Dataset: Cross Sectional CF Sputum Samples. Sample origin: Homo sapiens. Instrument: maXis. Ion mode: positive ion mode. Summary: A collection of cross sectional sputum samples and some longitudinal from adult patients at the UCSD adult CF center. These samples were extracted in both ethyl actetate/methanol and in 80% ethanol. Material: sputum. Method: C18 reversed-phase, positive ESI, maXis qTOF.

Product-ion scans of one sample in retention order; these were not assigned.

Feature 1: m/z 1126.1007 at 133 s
strong (>30%): 188.0732 205.0956
medium (5-30%): 188.0279 190.1957 203.0524 206.0970 307.3088 309.1130 346.8408 690.9171 718.0142 762.3845 792.9108 838.5021 872.9254 922.0112 922.9878 983.1092

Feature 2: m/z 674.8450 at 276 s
strong (>30%): 263.1365
medium (5-30%): 86.0978 102.0597 159.0896 186.1409 197.1363 201.1196 219.1279 262.3030 263.1956 264.1425 302.1706 327.2521 399.1916 443.2761 591.3268 620.8249 655.3502

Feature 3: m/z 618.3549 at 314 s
strong (>30%): 116.0847 132.1051 166.0584 213.1631 229.1537 231.1702 237.1608 297.9753 316.1390 376.1986 382.8673 413.0074 485.2719 497.2332 503.7706 558.0060 560.3187 565.8329

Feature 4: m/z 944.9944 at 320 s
strong (>30%): 87.0559 138.0883 163.0596 185.0414 225.1153 229.1177 242.1461 244.0895 389.0063 429.9802 500.2120 606.2943 661.2399 794.3613 826.9263 884.8593 907.8795 944.9932

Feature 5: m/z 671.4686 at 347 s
strong (>30%): 671.4660
medium (5-30%): 129.1028 154.0667 184.0719 185.0928 186.1209 187.1756 203.1062 248.1404 275.1642 351.2152 389.1944 526.6546 558.2032 558.3258 561.3355 566.4271 653.3504

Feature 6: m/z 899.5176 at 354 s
strong (>30%): 229.1547 230.1567
medium (5-30%): 86.0970 87.0540 123.8523 171.1510 342.2472 428.2999 484.3272 487.7967 600.3275 623.3360 691.8473 693.4167 739.4625 766.3578 848.9647 868.5013

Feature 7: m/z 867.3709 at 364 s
strong (>30%): 453.1668
medium (5-30%): 437.1954 453.2325 454.1726 455.1668

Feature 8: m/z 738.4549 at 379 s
strong (>30%): 437.1932 438.1975
medium (5-30%): 144.1211 147.0762 184.0713 213.0836 216.1103 244.1031 268.1722 341.1487 391.1812 438.2836 438.3535 467.1736 503.8998
weak (<5%): 240.1364 395.2057 630.2559

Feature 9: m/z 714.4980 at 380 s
strong (>30%): 282.2784 283.2797
medium (5-30%): 86.0959 184.0753 252.2648 264.2607 285.1556 300.2902 384.6936 416.1968 437.1940 439.2046 509.1249 517.1813 531.1530 551.3531 586.3002 610.8989

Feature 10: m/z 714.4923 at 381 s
strong (>30%): 282.2782
medium (5-30%): 120.0786 143.8254 157.1390 166.0943 168.0136 182.0682 184.0716 214.1046 237.1425 244.0957 281.2384 283.2820 285.2061 297.1770 300.2885 302.2870 620.1217

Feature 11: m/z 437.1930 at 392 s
strong (>30%): 437.1925
medium (5-30%): 86.0978 133.0658 135.0914 136.0751 210.0402 227.1960 240.9937 252.0039 264.2690 266.1028 282.2785 303.1102 337.2051 359.2631 363.2378 404.4714 435.2768

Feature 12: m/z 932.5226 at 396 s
strong (>30%): 518.3203
medium (5-30%): 459.2482 518.4174 519.3248 520.3230
weak (<5%): 136.0750 460.2510

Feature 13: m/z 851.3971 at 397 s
strong (>30%): 437.1912 438.1960 518.3200
medium (5-30%): 140.0739 146.9800 166.8843 184.0742 201.0800 306.1737 320.9214 461.2760 518.4060 519.3260 519.3874 588.8204 787.1221 797.3220 807.9910

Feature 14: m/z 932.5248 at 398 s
strong (>30%): 518.3205 519.3210
medium (5-30%): 146.9877 184.0732 272.1225 339.2879 437.1990 459.2482 460.2487 461.2472 476.2795 479.3383 498.2532 518.3894 518.4213 520.3311 578.2732
weak (<5%): 393.3625

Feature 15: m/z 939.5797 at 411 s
strong (>30%): 502.2872 503.2939
medium (5-30%): 266.2843 438.2916 439.2963 441.2363 459.2464 460.2822 461.2870 462.2943 482.2541 482.3594 485.2651 504.3026 504.3427 507.2664 544.3271 682.3483

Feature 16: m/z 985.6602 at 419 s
strong (>30%): 522.3526 523.3571
medium (5-30%): 104.1069 184.0708 504.3470 505.3395 520.3296 524.3563 525.3597
weak (<5%): 480.3423 525.2776 544.3425

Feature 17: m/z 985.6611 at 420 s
strong (>30%): 522.3539 523.3538
medium (5-30%): 104.1073 184.0758 464.3071 486.2944 487.2893 502.3279 524.3441 528.3011 544.3364 922.0142
weak (<5%): 203.1316 504.1586 525.2776 525.3551 529.2224 907.5496

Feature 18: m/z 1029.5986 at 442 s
strong (>30%): 461.2626 482.3289 504.3061 526.2772 546.3470 548.2977
medium (5-30%): 104.1080 374.0043 382.1949 487.2785 505.3012 547.3547 548.3549 549.2953 550.2571 792.5884 998.2449 1029.5837

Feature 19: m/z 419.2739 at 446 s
strong (>30%): 419.2754
medium (5-30%): 86.0960 95.0880 134.9805 135.1260 148.0083 150.0881 155.0126 184.0746 187.0696 245.2368 263.2278 269.9821 289.2454 294.1343 295.1341 312.3263 320.1563

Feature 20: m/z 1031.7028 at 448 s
strong (>30%): 524.3681
medium (5-30%): 104.1086 105.1127 186.0786 203.1856 247.1738 411.9013 516.3455 518.3893 522.4571 523.3525 524.4491 525.3735 526.4172 546.3589 547.3556 686.4204 840.4663

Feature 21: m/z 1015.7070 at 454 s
strong (>30%): 550.3854 551.3890
medium (5-30%): 88.9280 176.0434 184.0767 400.6662 466.3205 489.3073 510.2769 532.3769 546.3558 552.4044 553.4041 572.3742 573.3701 683.4078 771.1308 792.5989

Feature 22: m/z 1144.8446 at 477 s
strong (>30%): 766.5747 767.5745
medium (5-30%): 355.0329 402.2715 413.2014 698.7665 707.5000 708.4794 746.6153 754.5831 765.5988 768.5774 774.5670 792.5820 793.6108 842.5883 933.3682 937.5390

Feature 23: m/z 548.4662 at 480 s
strong (>30%): 219.1734 220.1760 270.2786 271.2791 548.4628
medium (5-30%): 85.9760 102.0938 120.0850 123.1188 137.0971 215.0070 230.1597 288.2770 305.2131 361.7840 447.3194 447.3488 476.2311

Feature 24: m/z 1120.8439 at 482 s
strong (>30%): 766.5723 767.5737
medium (5-30%): 91.0418 185.0791 321.1598 434.9403 569.3511 707.5057 708.5157 713.5513 733.4954 740.5516 768.5773 792.5740 792.5989 793.5833 868.6013 1108.1478

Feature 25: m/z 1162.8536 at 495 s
strong (>30%): 782.5640 783.5685
medium (5-30%): 140.0692 245.0935 337.1027 403.2767 740.5547 741.5529 744.5916 766.5737 768.5936 780.6325 781.5547 782.7612 793.6092 840.5120 911.5125 914.1070

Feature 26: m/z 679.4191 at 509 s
strong (>30%): 679.4174
medium (5-30%): 109.1016 184.0713 198.9631 242.1380 243.1369 306.2782 321.3133 323.1794 324.1891 325.2104 326.2179 335.2185 339.1681 380.2952 451.0737 495.4137 630.9002

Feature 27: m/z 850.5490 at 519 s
strong (>30%): 184.0728 782.5685 783.5677
medium (5-30%): 205.1141 211.0485 214.1278 215.1267 563.3484 599.5168 600.5085 668.4515 723.4764 756.5544 772.5449 793.5766 807.9953 847.6276 847.6968

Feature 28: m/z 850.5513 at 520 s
strong (>30%): 184.0717 782.5625
medium (5-30%): 133.0817 135.0034 146.9813 186.0784 309.0708 337.3142 504.3448 526.3258 576.5075 723.4938 724.5054 733.5067 784.5734 792.5831 808.9999 847.6287

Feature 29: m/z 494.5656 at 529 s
strong (>30%): 494.5651
medium (5-30%): 94.0614 97.0970 121.1024 136.1214 184.0746 213.0383 223.0027 226.1784 241.2189 242.2791 276.1180 307.1102 329.2437 363.1696 364.1735 413.8361 478.3205

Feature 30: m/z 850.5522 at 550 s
strong (>30%): 184.0729 782.5647 783.5726
medium (5-30%): 67.9212 69.9329 120.0090 134.0215 146.9808 283.9923 533.2174 577.5328 600.5104 723.4880 724.4945 782.1172 784.5797 793.5732 808.0057
